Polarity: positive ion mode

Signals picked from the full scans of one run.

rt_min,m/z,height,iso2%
15.83,413.265,1.7e1,-
15.83,695.701,8.4e0,-
15.84,630.602,2.4e1,-
15.84,101.509,2.2e1,-
15.84,158.957,4.9e0,-
15.85,620.604,3.5e1,-
15.85,593.587,2.1e1,-
15.85,569.597,1.6e1,-
15.85,583.603,1.5e1,-
15.85,549.511,1.3e1,-
15.85,527.524,1.1e1,-
15.85,703.671,1.1e1,-
15.85,571.471,6.1e0,-
15.86,568.583,3.1e1,-
15.86,185.988,1.0e1,-
15.86,714.703,7.2e0,-
15.86,125.975,4.1e0,-
15.86,522.510,3.1e1,-
15.86,165.995,2.4e1,-
15.86,537.516,1.9e1,-
15.86,549.530,1.8e1,-
15.86,623.626,1.8e1,-
15.86,533.472,1.2e1,-
15.87,621.608,2.9e1,-
15.87,660.653,2.9e1,-
15.87,648.644,2.7e1,-
15.87,101.011,1.9e1,-
15.87,103.958,1.6e1,-
15.87,640.688,1.3e1,-
15.87,643.607,8.1e0,-
15.88,602.570,3.1e1,-
15.88,453.794,1.6e1,-
15.88,112.965,6.1e0,-
15.89,588.543,2.5e1,-
15.89,610.620,2.4e1,-
15.89,494.821,2.0e1,-
15.89,672.636,1.7e1,-
15.89,302.900,7.8e0,-
15.90,576.555,3.4e1,-
15.90,284.913,3.2e1,-
15.90,524.520,3.0e1,-
15.90,586.542,1.8e1,-
15.90,579.586,1.8e1,-
15.90,494.469,1.5e1,-
15.90,407.332,1.1e1,-
15.91,536.514,3.1e1,-
15.91,140.960,1.5e1,-
15.91,570.614,1.5e1,-
15.91,137.972,1.2e1,-
15.91,217.107,1.1e1,-
15.91,250.179,7.1e0,-
15.91,356.837,7.1e0,-
15.91,534.499,2.3e1,-
15.91,482.462,1.8e1,-
15.91,692.679,1.7e1,-
15.91,715.191,1.5e1,-
15.92,354.380,2.7e1,-
15.92,539.533,1.8e1,-
15.92,642.597,1.7e1,-
15.92,497.475,1.1e1,-
15.92,100.957,1.0e1,-
15.92,451.789,9.1e0,-
15.93,562.528,2.9e1,-
15.93,618.607,2.8e1,-
15.93,593.575,2.0e1,-
15.93,115.965,1.9e1,-
15.93,551.550,1.7e1,-
15.93,556.570,1.7e1,-
15.93,609.611,1.6e1,-
15.93,495.467,1.2e1,-
15.93,677.668,1.0e1,-
15.93,287.919,8.1e0,-
15.94,646.627,3.1e1,-
15.94,498.502,2.0e1,-
15.94,928.236,1.4e1,-
15.94,589.549,1.4e1,-
15.94,658.491,1.0e1,-
15.94,639.170,8.1e0,-
15.95,540.546,2.5e1,-
15.95,567.564,2.3e1,-
15.95,584.475,9.1e0,-
15.96,664.667,2.5e1,-
15.96,508.497,1.9e1,-
15.96,215.135,1.5e1,-
15.96,494.469,1.5e1,-
15.97,581.585,2.4e1,-
15.97,165.991,1.9e1,-
15.97,560.532,1.7e1,-
15.97,509.508,1.1e1,-
15.97,606.593,3.4e1,-
15.97,927.266,1.4e1,-
15.97,224.991,1.1e1,-
15.98,620.619,3.7e1,-
15.98,622.631,3.4e1,-
15.98,604.593,3.0e1,-
15.98,636.649,2.8e1,-
15.98,660.651,2.4e1,-
15.98,142.995,1.6e1,-
15.99,554.566,3.5e1,-
15.99,662.653,2.9e1,-
